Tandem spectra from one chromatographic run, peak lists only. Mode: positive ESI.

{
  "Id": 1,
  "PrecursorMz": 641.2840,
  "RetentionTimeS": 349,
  "peaks": [[227.1278,382],[263.0814,194],[277.2143,146],[295.2242,308],[331.1886,250],[335.2189,1000],[336.2253,169],[337.1100,211],[369.1989,110],[415.1637,115],[453.1801,557],[471.1910,377],[639.3444,143],[641.2841,953]]
}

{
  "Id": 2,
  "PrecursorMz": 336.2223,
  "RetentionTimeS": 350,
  "peaks": [[105.0352,120],[195.0982,162],[215.0262,116],[229.0738,120],[247.0823,148],[276.2316,134],[277.2136,122],[294.2401,214],[336.2218,1000]]
}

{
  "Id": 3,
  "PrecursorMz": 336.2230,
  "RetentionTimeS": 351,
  "peaks": [[105.0350,732],[149.0590,1000],[179.0044,321],[197.0117,479],[215.0219,811],[247.0865,449],[294.2451,611],[334.2105,351],[336.2225,921]]
}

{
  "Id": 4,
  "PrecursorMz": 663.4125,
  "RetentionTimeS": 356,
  "peaks": [[229.0769,133],[231.0894,88],[247.0860,380],[261.1010,78],[335.2184,176],[337.1049,91],[349.1974,126],[351.1855,328],[353.2000,105],[369.1946,1000],[370.1974,193],[371.2095,223],[387.2050,314],[663.4119,224]]
}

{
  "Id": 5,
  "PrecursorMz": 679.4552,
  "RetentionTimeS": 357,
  "peaks": [[245.0466,49],[335.2199,62],[337.1048,530],[338.1069,90],[349.1447,66],[365.1362,1000],[365.1952,40],[365.2287,61],[366.1404,240],[367.1563,69],[367.2076,91],[679.4583,275]]
}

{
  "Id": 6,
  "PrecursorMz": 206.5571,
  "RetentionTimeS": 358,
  "peaks": [[56.9677,125],[95.0497,94],[105.0346,853],[106.0379,114],[117.0031,83],[150.9864,129],[160.9905,273],[168.9945,89],[179.0021,501],[197.0121,1000],[198.0144,70]]
}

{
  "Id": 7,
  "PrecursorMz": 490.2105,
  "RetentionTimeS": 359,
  "peaks": [[105.0338,262],[149.0598,476],[150.0631,43],[197.0127,50],[215.0229,93],[267.0543,52],[285.0647,77],[334.0960,1000],[335.0990,91],[371.0806,115],[389.0906,82],[475.1065,265],[476.1101,65]]
}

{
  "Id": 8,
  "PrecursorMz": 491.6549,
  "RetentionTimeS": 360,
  "peaks": [[105.0338,281],[149.0600,514],[150.0632,56],[197.0128,56],[215.0231,102],[267.0536,54],[285.0646,81],[334.0963,1000],[335.0993,122],[371.0804,120],[389.0912,89],[475.1068,273],[476.1104,74]]
}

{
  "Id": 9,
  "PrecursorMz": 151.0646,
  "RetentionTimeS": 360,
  "peaks": [[77.0390,194],[95.0493,321],[105.0355,1000],[106.0386,155],[149.0599,182]]
}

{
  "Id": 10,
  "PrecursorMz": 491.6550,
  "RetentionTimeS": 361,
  "peaks": [[105.0339,318],[149.0599,568],[150.0634,56],[197.0127,68],[215.0232,110],[267.0542,57],[285.0648,96],[334.0964,1000],[335.0992,126],[371.0808,126],[389.0904,90],[475.1068,287],[476.1101,77]]
}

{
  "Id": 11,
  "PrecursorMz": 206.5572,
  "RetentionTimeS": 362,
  "peaks": [[95.0480,145],[105.0348,1000],[106.0438,89],[116.9995,106],[150.9835,111],[160.9909,236],[179.0017,369],[180.0021,81],[184.0052,103],[197.0123,962]]
}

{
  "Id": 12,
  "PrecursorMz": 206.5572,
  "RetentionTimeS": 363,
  "peaks": [[77.0396,98],[95.0503,263],[105.0332,1000],[106.0382,207],[117.0008,131],[150.9842,196],[160.9944,291],[168.9955,143],[179.0037,534],[197.0123,955],[198.0176,108]]
}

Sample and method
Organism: Homo sapiens
Instrument: maXis
Preparation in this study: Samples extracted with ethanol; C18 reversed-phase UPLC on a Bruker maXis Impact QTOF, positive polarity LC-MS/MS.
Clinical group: healthy late preterm infant
Method: C18 RP-UPLC maXis Impact positive mode
Material: skin swab
Keywords: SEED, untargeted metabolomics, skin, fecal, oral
